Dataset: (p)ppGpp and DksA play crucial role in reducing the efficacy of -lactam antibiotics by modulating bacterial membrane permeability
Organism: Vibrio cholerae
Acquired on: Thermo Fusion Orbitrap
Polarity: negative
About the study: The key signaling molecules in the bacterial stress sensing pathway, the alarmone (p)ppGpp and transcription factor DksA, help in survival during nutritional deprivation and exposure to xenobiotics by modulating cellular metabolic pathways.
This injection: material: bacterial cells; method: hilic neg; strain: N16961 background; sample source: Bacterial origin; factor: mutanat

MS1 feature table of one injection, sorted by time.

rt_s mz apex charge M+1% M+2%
421 628.7694 1.0e4 - - -
421 352.8678 9.8e3 - - -
421 396.8576 9.6e3 - - -
421 414.8412 8.7e3 - - -
421 336.8541 8.6e3 - - -
421 314.9803 5.8e3 - - -
423 280.8876 4.7e4 - - -
423 134.0471 4.2e4 - - -
423 492.8368 2.4e4 - - -
423 546.8240 1.6e4 - - -
423 282.8857 9.8e3 - - -
423 726.7465 7.8e3 - - -
423 560.8031 7.8e3 - - -
423 120.9276 7.4e3 - - -
425 378.8646 4.6e4 - - -
425 157.0128 4.5e4 2 32 -
425 286.8901 3.1e4 - - -
425 156.9695 3.0e4 - - -
425 118.9306 2.1e4 - - -
425 564.7897 2.0e4 - - -
425 288.8875 1.7e4 - - -
425 156.4702 1.4e4 - - -
425 187.0014 1.4e4 - - -
425 314.9308 1.4e4 - - -
425 264.9609 1.2e4 - - -
425 658.7800 1.1e4 - - -
425 450.8449 9.7e3 - - -
425 370.8514 9.6e3 - - -
425 580.8214 9.5e3 - - -
425 316.8640 9.5e3 - - -
425 396.8765 8.9e3 - - -
425 144.9544 7.6e3 - - -
425 494.8343 6.2e3 - - -
427 786.7868 6.1e4 - - -
427 134.9433 6.0e4 - - -
427 114.9802 5.8e4 - - -
427 536.8813 5.6e4 - - -
427 396.8940 5.3e4 - - -
427 139.9755 5.3e4 - - -
427 324.9138 4.8e4 - - -
427 882.7660 4.7e4 - - -
427 494.8709 4.5e4 - - -
427 476.8416 4.4e4 - - -
427 454.9178 4.4e4 - - -
427 746.8517 4.2e4 - - -
427 426.8776 4.1e4 - - -
427 650.8537 4.0e4 - - -
427 298.9170 3.8e4 - - -
427 384.8671 3.7e4 - - -
427 330.8981 3.6e4 - - -
427 422.8909 3.6e4 - - -
427 552.8765 3.5e4 - - -
427 674.7941 3.4e4 - - -
427 482.8441 3.2e4 - - -
427 354.9248 3.1e4 - - -
427 230.9235 2.4e4 - - -
427 454.8995 2.4e4 - - -
427 428.8751 2.3e4 - - -
427 412.9077 2.3e4 - - -
427 786.7679 2.3e4 - - -
427 386.8648 2.3e4 - - -
427 664.7648 2.0e4 - - -
427 644.8008 1.9e4 - - -
427 590.8140 1.7e4 - - -
427 226.9367 1.6e4 - - -
427 212.9574 1.5e4 - - -
427 380.8801 1.5e4 - - -
427 690.7889 1.5e4 - - -
427 256.9472 1.4e4 - - -
427 380.8626 1.3e4 - - -
427 762.7414 1.2e4 - - -
427 744.7757 1.1e4 - - -
427 772.7516 9.7e3 - - -
427 342.9257 8.9e3 - - -
427 478.8574 8.7e3 - - -
427 97.9771 8.1e3 - - -
427 660.7781 7.2e3 - - -
427 582.8189 6.7e3 - - -
429 356.9414 5.6e4 - - -
429 156.9653 4.3e4 - - -
429 157.5157 3.1e4 - - -
429 156.4684 3.1e4 - - -
429 156.8755 2.1e4 - - -
429 143.9704 1.5e4 - - -
429 241.0849 1.5e4 - - -
432 179.0381 4.3e4 - - -
432 681.9621 2.1e4 - - -
434 606.9990 4.6e4 - - -
434 712.9633 3.9e4 - - -
434 630.9601 3.6e4 - - -
434 102.9566 2.7e4 - - -
435 450.9801 5.5e4 - - -
435 141.0393 3.6e4 - - -
435 265.0168 2.9e4 - - -
435 676.9647 2.1e4 - - -
435 238.9682 2.1e4 - - -
437 532.9834 5.9e4 - - -
437 141.1150 5.3e4 - - -
437 198.9755 4.3e4 - - -
437 620.9681 3.9e4 - - -
